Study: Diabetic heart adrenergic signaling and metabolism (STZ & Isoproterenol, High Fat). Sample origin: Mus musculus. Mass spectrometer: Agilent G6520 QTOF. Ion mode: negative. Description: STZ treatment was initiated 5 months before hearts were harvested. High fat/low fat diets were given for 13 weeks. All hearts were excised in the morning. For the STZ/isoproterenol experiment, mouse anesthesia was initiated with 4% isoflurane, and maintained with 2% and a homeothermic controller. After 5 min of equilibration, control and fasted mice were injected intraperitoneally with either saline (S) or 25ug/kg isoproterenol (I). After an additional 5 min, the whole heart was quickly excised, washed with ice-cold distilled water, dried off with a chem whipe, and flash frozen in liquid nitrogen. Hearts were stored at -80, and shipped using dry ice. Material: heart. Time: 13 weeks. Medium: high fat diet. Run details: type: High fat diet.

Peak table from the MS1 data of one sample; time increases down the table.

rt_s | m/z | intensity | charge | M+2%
371 | 171.095 | 9.8e2 | - | -
371 | 208.063 | 8.8e2 | - | -
372 | 810.501 | 1.3e3 | - | -
372 | 898.468 | 1.2e3 | - | -
372 | 171.129 | 9.2e2 | - | -
373 | 522.472 | 1.4e3 | - | -
373 | 907.519 | 1.3e3 | 1 | -
374 | 841.942 | 2.0e3 | - | -
374 | 311.212 | 1.2e3 | - | -
375 | 882.502 | 2.4e3 | - | -
375 | 198.062 | 1.2e3 | - | -
375 | 442.120 | 8.6e2 | - | -
375 | 823.531 | 8.4e2 | - | -
376 | 560.449 | 8.9e2 | - | -
376 | 117.070 | 8.4e2 | - | -
377 | 239.064 | 8.6e2 | - | -
378 | 343.112 | 1.9e3 | - | -
378 | 110.971 | 1.4e3 | - | -
378 | 748.737 | 9.5e2 | - | -
379 | 249.136 | 2.1e3 | - | -
379 | 919.591 | 8.5e2 | 1 | -
380 | 143.101 | 3.5e3 | - | -
380 | 538.173 | 1.2e3 | - | -
380 | 190.010 | 1.2e3 | - | -
380 | 421.215 | 1.1e3 | - | -
380 | 871.566 | 1.0e3 | - | -
380 | 937.977 | 8.5e2 | - | -
381 | 763.544 | 1.5e3 | - | -
382 | 881.493 | 4.1e3 | - | -
382 | 159.095 | 2.5e3 | - | -
382 | 173.076 | 1.7e3 | - | -
382 | 762.545 | 1.2e3 | - | -
383 | 798.513 | 1.9e3 | - | -
383 | 170.999 | 8.7e2 | - | -
384 | 760.470 | 1.6e3 | - | -
384 | 764.532 | 1.2e3 | - | -
385 | 751.457 | 1.6e3 | - | -
385 | 243.038 | 1.5e3 | - | -
385 | 289.045 | 1.0e3 | - | -
385 | 805.508 | 9.5e2 | - | -
386 | 797.510 | 3.7e3 | - | -
386 | 846.595 | 1.4e3 | - | -
388 | 911.595 | 1.8e3 | 1 | -
388 | 777.515 | 1.1e3 | - | -
388 | 908.521 | 1.0e3 | - | -
389 | 871.563 | 1.1e3 | - | -
389 | 769.516 | 1.0e3 | - | -
390 | 804.529 | 9.1e2 | - | -
390 | 727.523 | 8.8e2 | - | -
391 | 378.077 | 2.6e3 | - | -
392 | 176.037 | 1.5e3 | - | -
393 | 849.559 | 4.0e3 | - | -
393 | 343.110 | 1.4e3 | - | -
393 | 878.560 | 8.4e2 | - | -
394 | 221.061 | 1.2e3 | - | -
394 | 380.075 | 9.5e2 | - | -
394 | 173.105 | 8.9e2 | - | -
396 | 727.435 | 1.4e3 | - | -
397 | 780.527 | 3.0e3 | - | -
397 | 825.517 | 2.6e3 | - | -
397 | 92.923 | 1.1e3 | - | -
397 | 292.062 | 1.0e3 | - | -
397 | 684.402 | 9.6e2 | 1 | -
398 | 721.466 | 4.3e3 | - | -
398 | 303.041 | 9.2e2 | - | -
399 | 695.444 | 1.8e3 | - | -
399 | 871.570 | 1.2e3 | - | -
399 | 874.467 | 1.2e3 | - | -
399 | 146.016 | 9.6e2 | - | -
400 | 812.515 | 2.3e3 | - | -
400 | 806.528 | 1.6e3 | - | -
401 | 895.585 | 1.8e3 | 1 | -
401 | 991.925 | 8.6e2 | - | -
402 | 877.566 | 1.3e3 | - | -
402 | 876.502 | 1.1e3 | - | -
402 | 754.454 | 9.1e2 | - | -
403 | 722.468 | 2.6e3 | - | -
403 | 838.527 | 1.5e3 | - | -
403 | 600.215 | 1.2e3 | - | -
403 | 751.485 | 9.9e2 | - | -
403 | 847.576 | 8.4e2 | - | -
404 | 253.208 | 1.7e3 | - | -
405 | 762.525 | 9.0e2 | - | -
405 | 325.022 | 8.8e2 | - | -
406 | 171.096 | 3.5e3 | - | -
406 | 242.070 | 1.7e3 | - | -
406 | 284.256 | 1.5e3 | - | -
406 | 696.446 | 9.3e2 | - | -
407 | 824.515 | 4.7e3 | - | -
407 | 894.562 | 1.0e3 | - | -
408 | 876.517 | 1.1e3 | - | -
408 | 341.160 | 8.9e2 | - | -
409 | 647.299 | 1.3e3 | 1 | -
410 | 781.527 | 1.7e3 | - | -
410 | 877.556 | 1.0e3 | - | -
410 | 807.524 | 9.9e2 | - | -
410 | 909.541 | 9.3e2 | - | -
410 | 359.105 | 9.0e2 | - | -
411 | 227.192 | 1.2e3 | - | -
411 | 141.085 | 1.2e3 | - | -
411 | 258.910 | 9.9e2 | - | -
412 | 788.503 | 3.8e3 | - | -
413 | 753.446 | 1.4e3 | - | -
413 | 208.019 | 8.6e2 | - | -
414 | 874.565 | 1.2e3 | - | -
414 | 1159.960 | 9.1e2 | - | -
416 | 789.506 | 1.4e3 | - | -
416 | 806.536 | 1.3e3 | - | -
416 | 876.530 | 1.2e3 | - | -
417 | 961.599 | 1.5e3 | 1 | -
417 | 309.267 | 1.2e3 | - | -
417 | 292.064 | 9.4e2 | - | -
418 | 683.574 | 1.1e3 | - | -
420 | 851.555 | 3.3e3 | - | -
420 | 822.546 | 1.5e3 | - | -
421 | 289.048 | 1.1e3 | - | -
421 | 129.086 | 9.8e2 | - | -
422 | 853.551 | 1.9e3 | - | -
422 | 761.536 | 1.5e3 | - | -
422 | 763.529 | 1.1e3 | - | -
422 | 1121.990 | 9.6e2 | - | -
423 | 645.283 | 3.9e3 | - | -
423 | 846.566 | 1.8e3 | - | -
423 | 789.515 | 1.6e3 | - | -
423 | 807.961 | 1.3e3 | - | -
424 | 238.016 | 2.7e3 | - | -
424 | 163.033 | 1.6e3 | - | -
424 | 743.511 | 1.3e3 | - | -
424 | 671.448 | 1.2e3 | - | -
427 | 763.516 | 1.1e3 | - | -
428 | 845.543 | 3.9e3 | - | -
428 | 825.527 | 1.6e3 | - | -
428 | 847.591 | 9.1e2 | - | -
428 | 881.508 | 8.6e2 | - | -
429 | 145.080 | 4.0e3 | - | -
429 | 826.528 | 4.0e3 | - | -
429 | 202.040 | 2.5e3 | - | -
429 | 782.542 | 1.1e3 | - | -
429 | 874.543 | 1.0e3 | - | -
430 | 253.207 | 1.6e3 | - | -
430 | 813.518 | 1.1e3 | - | -
431 | 852.550 | 3.1e3 | - | -
431 | 646.287 | 1.6e3 | - | -
431 | 822.540 | 1.3e3 | - | -
431 | 309.267 | 9.7e2 | - | -
431 | 890.568 | 8.8e2 | - | -
432 | 777.523 | 1.3e3 | - | -
432 | 887.589 | 9.3e2 | - | -
432 | 258.910 | 9.0e2 | - | -
433 | 181.062 | 4.5e3 | - | -
434 | 304.225 | 1.0e3 | - | -
434 | 880.538 | 8.5e2 | - | -
435 | 697.460 | 3.3e3 | - | -
435 | 878.562 | 1.4e3 | 1 | -
435 | 909.526 | 9.1e2 | - | -
435 | 269.233 | 8.8e2 | - | -
436 | 762.493 | 2.4e3 | - | -
436 | 814.520 | 1.0e3 | - | -
436 | 724.480 | 8.7e2 | - | -
437 | 756.526 | 2.4e3 | 1 | -
437 | 171.097 | 1.0e3 | - | -
437 | 726.485 | 9.2e2 | - | -
438 | 623.292 | 1.2e3 | - | -
438 | 307.251 | 8.9e2 | - | -
439 | 858.496 | 4.8e3 | - | -
439 | 878.558 | 1.7e3 | - | -
439 | 268.181 | 1.4e3 | - | -
439 | 271.093 | 1.2e3 | - | -
440 | 886.515 | 9.4e2 | - | -
441 | 139.978 | 3.9e3 | - | -
441 | 356.207 | 1.5e3 | - | -
441 | 854.529 | 1.5e3 | - | -
441 | 240.011 | 1.0e3 | - | -
442 | 678.230 | 1.6e3 | - | -
442 | 806.523 | 9.4e2 | - | -
443 | 329.229 | 3.2e3 | 1 | -
443 | 641.251 | 2.4e3 | 1 | -
443 | 671.448 | 1.7e3 | - | -
443 | 802.533 | 1.1e3 | - | -
444 | 621.582 | 9.5e2 | - | -
444 | 760.476 | 8.6e2 | - | -
445 | 711.918 | 9.4e2 | - | -
445 | 465.141 | 8.9e2 | - | -
446 | 159.095 | 4.9e3 | 1 | -
446 | 677.226 | 4.5e3 | - | -
446 | 304.226 | 1.0e3 | - | -
446 | 658.264 | 8.8e2 | - | -
447 | 679.227 | 2.2e3 | 1 | -
448 | 184.002 | 2.7e3 | - | -
448 | 285.090 | 2.3e3 | 1 | -
448 | 782.537 | 1.3e3 | - | -
448 | 801.518 | 1.0e3 | - | -
449 | 211.072 | 2.3e3 | - | -
450 | 657.256 | 3.3e3 | 1 | 41
450 | 791.525 | 1.1e3 | - | -
452 | 763.496 | 1.7e3 | - | -
453 | 698.465 | 2.3e3 | - | -
453 | 239.962 | 8.4e2 | - | -
454 | 193.043 | 8.8e2 | - | -
454 | 693.200 | 8.5e2 | - | -
